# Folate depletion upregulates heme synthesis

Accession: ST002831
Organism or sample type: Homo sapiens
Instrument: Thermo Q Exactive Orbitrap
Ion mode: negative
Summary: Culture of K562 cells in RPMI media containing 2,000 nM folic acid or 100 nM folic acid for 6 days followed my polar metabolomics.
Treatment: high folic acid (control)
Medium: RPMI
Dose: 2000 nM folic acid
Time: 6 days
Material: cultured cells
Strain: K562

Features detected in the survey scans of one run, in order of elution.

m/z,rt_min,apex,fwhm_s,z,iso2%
290.052,5.26,1.8e5,28,-,-
195.030,5.26,1.8e5,52,-,-
416.055,5.26,1.4e5,24,-,-
200.056,5.26,1.2e5,17,-,-
217.047,5.26,1.2e5,32,-,-
125.024,5.26,1.0e5,58,-,-
439.099,5.26,9.8e4,23,-,-
245.030,5.30,7.6e5,13,1,-
385.041,5.30,5.3e5,6,-,-
245.078,5.30,3.5e5,16,-,-
100.985,5.30,2.8e5,100,-,-
171.041,5.30,2.5e5,17,-,-
247.045,5.30,2.1e5,27,-,-
163.015,5.30,1.4e5,15,-,-
153.067,5.30,1.4e5,17,-,-
275.021,5.30,1.2e5,10,-,-
360.071,5.30,9.7e4,41,-,-
251.060,5.34,2.1e5,25,-,-
243.061,5.34,1.8e5,30,-,-
193.025,5.34,1.2e5,28,-,-
196.061,5.34,9.8e4,37,-,-
337.067,5.34,9.6e4,28,-,-
109.041,5.37,4.5e5,15,-,-
478.084,5.37,3.1e5,14,1,-
200.008,5.37,2.9e5,19,-,-
130.082,5.37,2.8e5,15,-,-
294.055,5.37,1.1e5,25,-,-
420.079,5.37,9.6e4,25,-,-
415.052,5.41,7.3e5,68,-,-
373.041,5.41,5.5e5,30,-,-
127.051,5.41,4.8e5,15,-,-
245.047,5.41,4.3e5,4,-,-
172.958,5.41,2.9e5,6,-,-
255.062,5.41,2.4e5,23,-,-
225.052,5.41,2.3e5,20,-,-
406.080,5.41,2.3e5,10,1,-
160.025,5.41,2.0e5,32,-,-
154.051,5.41,1.8e5,35,-,-
131.084,5.41,1.7e5,15,-,-
201.017,5.41,1.6e5,9,-,-
